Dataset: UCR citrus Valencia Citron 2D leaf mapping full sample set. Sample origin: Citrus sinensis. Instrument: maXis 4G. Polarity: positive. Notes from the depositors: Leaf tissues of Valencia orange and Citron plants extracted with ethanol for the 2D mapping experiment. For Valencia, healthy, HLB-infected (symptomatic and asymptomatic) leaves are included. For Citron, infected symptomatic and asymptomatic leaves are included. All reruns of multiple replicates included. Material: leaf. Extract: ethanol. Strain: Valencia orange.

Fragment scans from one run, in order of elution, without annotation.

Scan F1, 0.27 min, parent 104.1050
strong (>30%): 104.105
medium (5-30%): 87.043 86.059
weak (<5%): 88.041

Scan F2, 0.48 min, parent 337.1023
strong (>30%): 337.102
medium (5-30%): 111.039 191.938 188.922 306.046 238.941 319.968 228.982 292.958 296.946

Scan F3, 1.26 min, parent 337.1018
strong (>30%): 337.102
medium (5-30%): 147.042 216.855 335.165 83.018 332.800 127.038 235.994 255.991 232.920

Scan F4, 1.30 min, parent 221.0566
strong (>30%): 221.058 186.088
medium (5-30%): 185.081
weak (<5%): 116.985 215.045 171.082 213.045 188.068 203.996 154.911

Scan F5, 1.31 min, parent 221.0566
strong (>30%): 221.055
medium (5-30%): 186.089 187.085 111.049 183.067 216.967
weak (<5%): 175.027 134.964 151.032 183.098

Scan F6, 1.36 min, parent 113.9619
strong (>30%): 113.962
medium (5-30%): 90.946 100.940 90.932

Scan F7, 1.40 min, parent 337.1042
strong (>30%): 337.104
medium (5-30%): 296.059 273.852 293.968 306.937 281.039 307.068 140.901 274.940 284.767

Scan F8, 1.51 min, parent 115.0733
strong (>30%): 115.073 97.062
medium (5-30%): 100.941 100.015
weak (<5%): 98.067 90.946 108.956

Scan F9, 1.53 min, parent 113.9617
strong (>30%): 113.961 90.946
medium (5-30%): 100.940 108.954 91.945 97.053

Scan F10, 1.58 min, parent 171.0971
strong (>30%): 171.098
medium (5-30%): 132.004 148.974 129.977 139.016 155.972

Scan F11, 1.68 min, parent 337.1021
strong (>30%): 337.103
medium (5-30%): 177.054 130.051 149.093 203.989 279.867 291.917 326.286 273.989 233.021

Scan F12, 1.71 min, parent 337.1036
strong (>30%): 337.100 177.053
medium (5-30%): 204.981 278.913 178.066 305.058 314.096 237.033 303.930 279.190

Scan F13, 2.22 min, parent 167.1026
strong (>30%): 167.102 84.959
medium (5-30%): 162.003 150.010 143.995
weak (<5%): 107.019 125.985

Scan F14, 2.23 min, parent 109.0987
strong (>30%): 109.100
medium (5-30%): 87.002 81.065 82.995
weak (<5%): 96.007

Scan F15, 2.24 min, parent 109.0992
strong (>30%): 109.098
medium (5-30%): 96.006 86.003 95.013 87.003 77.988
weak (<5%): 82.995 106.032 81.069 82.071

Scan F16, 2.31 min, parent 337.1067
strong (>30%): 337.106
medium (5-30%): 280.971 296.928 103.033 179.004 242.053 335.190 163.074 311.989 163.026

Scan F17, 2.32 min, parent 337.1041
strong (>30%): 337.101
medium (5-30%): 185.023 140.996 176.964 135.083 242.858 233.895 269.956 177.045 327.087

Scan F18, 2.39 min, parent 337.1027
strong (>30%): 319.289 83.018 177.097 288.050 314.365 217.048 91.050 287.055 293.129 167.946

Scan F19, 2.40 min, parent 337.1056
strong (>30%): 337.104
medium (5-30%): 167.048 248.992 220.911 328.978 170.866 332.701 187.923 263.023 304.945

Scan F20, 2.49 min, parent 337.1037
strong (>30%): 337.101
medium (5-30%): 295.045 281.057 203.067 105.032 258.858 210.018 159.963 294.962

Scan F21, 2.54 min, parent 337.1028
strong (>30%): 337.102
medium (5-30%): 317.068 272.008 127.048 264.966 274.079 223.060 177.049 205.959 333.941

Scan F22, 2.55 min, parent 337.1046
strong (>30%): 337.102
medium (5-30%): 244.908 256.048 275.940 294.739 325.064 331.055 179.026 210.080 318.988

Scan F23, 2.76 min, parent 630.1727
strong (>30%): 303.085 476.113 630.166
medium (5-30%): 304.089 377.052 449.148 177.052 331.100 85.026 345.094

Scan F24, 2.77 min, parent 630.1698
strong (>30%): 303.085 476.117 630.174
medium (5-30%): 304.090 465.140 153.013 449.143 377.062 477.109 177.044

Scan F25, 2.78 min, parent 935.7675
strong (>30%): 303.087 630.172 667.156 304.086
medium (5-30%): 503.079 153.017 359.037 630.665 263.046 341.032

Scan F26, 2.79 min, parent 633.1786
strong (>30%): 633.184
medium (5-30%): 331.099 476.118 303.083 477.110 304.086 85.024 630.188 201.006 631.185

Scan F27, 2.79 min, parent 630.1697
strong (>30%): 303.091 630.179 476.120 303.064 449.148 477.120 203.033 304.081
medium (5-30%): 413.122 153.011

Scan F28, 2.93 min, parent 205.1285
strong (>30%): 205.129
medium (5-30%): 178.117 181.902 196.128 169.084 161.053 148.975

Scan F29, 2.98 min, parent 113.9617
strong (>30%): 113.962 90.948
medium (5-30%): 98.975 100.945

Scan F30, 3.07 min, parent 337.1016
strong (>30%): 337.102
medium (5-30%): 177.052 229.016 292.903 315.895 272.082 258.883 289.078 140.004 244.996

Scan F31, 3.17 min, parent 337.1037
strong (>30%): 337.103
medium (5-30%): 277.097 279.944 227.160 313.203 268.014 331.206 301.070 205.012 260.008

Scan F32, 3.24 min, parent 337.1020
strong (>30%): 337.100
medium (5-30%): 330.156 177.949 331.859 176.944 210.056 267.012 235.988 242.987 165.993

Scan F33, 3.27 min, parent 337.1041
strong (>30%): 337.102
medium (5-30%): 332.028 176.973 314.022 236.925 182.945 267.074 278.125 295.921 231.940

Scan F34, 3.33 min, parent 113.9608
strong (>30%): 113.960 90.944
medium (5-30%): 108.959 97.066 89.950 91.950 110.909

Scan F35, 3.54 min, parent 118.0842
strong (>30%): 118.084
medium (5-30%): 104.937

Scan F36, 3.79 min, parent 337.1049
strong (>30%): 337.105
medium (5-30%): 320.395 177.050 294.972 250.895 286.119 289.046 284.114 306.896 306.977

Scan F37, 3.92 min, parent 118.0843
strong (>30%): 118.083
medium (5-30%): 96.006 115.520 96.514 90.089

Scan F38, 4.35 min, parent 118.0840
strong (>30%): 118.084
medium (5-30%): 107.514

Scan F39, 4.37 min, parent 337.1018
strong (>30%): 337.104
medium (5-30%): 123.114 173.095 244.035 158.930 185.128 270.198 331.218 167.957 335.286

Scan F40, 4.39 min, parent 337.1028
strong (>30%): 337.105
medium (5-30%): 334.914 173.941 143.093 140.067 184.990 197.112 218.869 318.965 305.795

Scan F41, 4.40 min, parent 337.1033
strong (>30%): 337.104
medium (5-30%): 274.909 258.011 260.002 301.069 305.884 247.983 149.061 206.058 296.935

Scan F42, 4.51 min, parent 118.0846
strong (>30%): 118.084
medium (5-30%): 96.505 97.029 105.504 115.516

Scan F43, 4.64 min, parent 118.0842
strong (>30%): 118.084
medium (5-30%): 117.015

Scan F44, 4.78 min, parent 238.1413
strong (>30%): 238.143 178.122
medium (5-30%): 225.045 136.112 179.120 207.036 192.009 215.085 205.922 152.023

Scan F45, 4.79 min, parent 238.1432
strong (>30%): 238.145
medium (5-30%): 178.117 140.982 204.033 225.041 156.977 205.048 109.095 178.928 191.009

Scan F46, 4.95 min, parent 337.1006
strong (>30%): 337.105
medium (5-30%): 84.959 312.920 222.947 228.964 205.941 142.081 206.991 283.037 246.098

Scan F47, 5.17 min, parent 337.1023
strong (>30%): 337.104
medium (5-30%): 88.048 270.986 177.048 177.035 197.004 197.076 268.192 327.112 198.980

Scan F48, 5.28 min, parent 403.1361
strong (>30%): 373.089 374.091
medium (5-30%): 387.112 343.123 365.100 184.132 267.938 345.086 258.059 334.661

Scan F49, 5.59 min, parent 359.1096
strong (>30%): 359.107
medium (5-30%): 298.085 315.084 343.082 326.067 242.091 344.085 329.077 350.378 168.071

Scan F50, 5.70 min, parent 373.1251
strong (>30%): 373.123 343.077
medium (5-30%): 345.081 323.053 344.078 272.069 298.065 358.103 153.085 150.024

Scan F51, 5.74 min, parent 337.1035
strong (>30%): 337.105
medium (5-30%): 202.051 143.063 330.980 335.056 312.885 157.105 149.056 136.006 215.012

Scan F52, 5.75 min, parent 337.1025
strong (>30%): 326.680 178.089 234.952 233.977 323.159 278.004 334.156 335.224 184.948 229.975

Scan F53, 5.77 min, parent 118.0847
strong (>30%): 118.084
medium (5-30%): 98.975 89.037

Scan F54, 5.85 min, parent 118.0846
strong (>30%): 118.084
medium (5-30%): 107.014 115.007 113.960

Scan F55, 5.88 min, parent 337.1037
strong (>30%): 337.103
medium (5-30%): 331.969 291.145 142.965 312.948 300.726 308.915 279.942 314.001 180.928

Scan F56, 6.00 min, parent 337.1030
strong (>30%): 337.107
medium (5-30%): 196.957 331.411 203.879 129.049 125.031 168.034 310.905 215.053 221.124

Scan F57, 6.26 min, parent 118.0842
strong (>30%): 118.085
medium (5-30%): 93.089 98.976 107.014

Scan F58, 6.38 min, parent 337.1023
strong (>30%): 337.105
medium (5-30%): 206.896 183.019 212.242 329.160 308.996 322.360 326.989 286.994 291.845

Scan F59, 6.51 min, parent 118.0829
strong (>30%): 118.085
medium (5-30%): 97.025 94.940

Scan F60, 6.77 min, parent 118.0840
strong (>30%): 118.085
medium (5-30%): 113.015
